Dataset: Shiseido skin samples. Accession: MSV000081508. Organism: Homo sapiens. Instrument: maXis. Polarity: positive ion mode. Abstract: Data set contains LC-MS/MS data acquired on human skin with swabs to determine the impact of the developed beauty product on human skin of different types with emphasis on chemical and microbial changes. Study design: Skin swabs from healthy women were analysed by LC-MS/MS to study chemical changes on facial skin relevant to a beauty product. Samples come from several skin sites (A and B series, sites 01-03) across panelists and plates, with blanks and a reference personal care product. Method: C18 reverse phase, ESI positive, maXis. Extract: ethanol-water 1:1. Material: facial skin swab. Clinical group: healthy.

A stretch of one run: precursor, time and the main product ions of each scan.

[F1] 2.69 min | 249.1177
161.066	13
174.078	9
181.034	9
183.079	47
189.044	24
196.085	9
205.092	67
207.055	20
218.102	8
222.941	13
225.061	9
227.105	186
228.108	16
229.099	6
232.927	8
233.068	40
234.065	9
249.118	999

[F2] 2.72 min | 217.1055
101.055	11
136.919	26
155.073	47
156.067	36
158.087	50
173.061	21
173.078	66
174.069	32
189.088	19
192.993	42
198.971	28
201.080	13
205.976	23
206.987	24
217.107	999

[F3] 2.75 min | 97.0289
78.999	999

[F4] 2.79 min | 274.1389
133.084	86
147.019	94
193.069	123
198.092	81
211.952	87
216.945	117
219.083	115
224.890	96
234.124	81
237.890	102
242.127	107
253.060	87
254.954	85
263.113	89
266.076	103
271.924	86
272.131	208
274.140	999

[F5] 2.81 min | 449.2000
245.908	19
305.850	16
314.145	13
318.871	15
342.867	12
359.869	15
363.164	16
391.191	126
392.194	16
394.012	14
396.852	17
403.186	18
406.862	19
407.162	19
412.894	13
432.872	15
433.845	13
449.199	999

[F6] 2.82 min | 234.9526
145.069	71
152.951	60
178.963	72
191.060	113
193.941	29
195.077	137
198.932	139
207.058	167
210.950	70
212.952	95
216.940	219
217.106	73
220.930	87
225.058	73
234.953	999

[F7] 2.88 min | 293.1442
160.058	24
161.067	17
174.071	34
182.060	28
183.078	19
196.086	67
205.089	23
206.085	24
218.098	49
233.073	116
243.056	28
249.118	39
251.079	29
253.922	19
256.905	21
271.134	138
277.097	41
293.144	999

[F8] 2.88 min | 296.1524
114.953	72
151.038	58
152.044	57
177.115	52
181.045	81
193.067	51
198.954	54
215.888	80
219.075	58
219.945	75
220.106	77
237.061	52
242.902	61
272.135	66
273.131	60
283.085	93
294.144	152
296.153	999

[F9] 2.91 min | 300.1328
163.073	212
175.936	217
203.079	238
221.871	298
229.101	189
230.886	228
233.073	230
241.073	191
250.117	217
256.923	336
270.923	272
271.949	251
272.925	316
276.952	246
284.074	347
285.061	181
296.069	217
300.133	999

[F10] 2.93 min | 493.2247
192.954	130
249.121	99
268.082	144
282.121	104
296.083	99
328.092	112
345.390	106
359.223	100
366.863	112
392.814	130
399.102	109
403.374	133
415.348	168
435.237	173
448.857	101
455.197	99
458.039	102
493.222	999

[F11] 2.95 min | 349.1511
163.032	57
189.046	88
207.054	92
219.119	107
233.066	190
234.072	60
241.935	54
251.080	172
254.877	65
260.026	65
262.917	76
276.866	68
277.099	114
278.101	63
326.149	999
327.158	114
347.143	88
349.148	88

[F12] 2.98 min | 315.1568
136.012	172
147.061	193
177.108	225
181.054	163
230.939	193
253.127	146
258.899	158
259.849	153
265.915	193
267.069	165
269.928	247
270.209	217
270.921	146
271.898	192
277.898	220
293.136	148
301.903	195
315.159	999
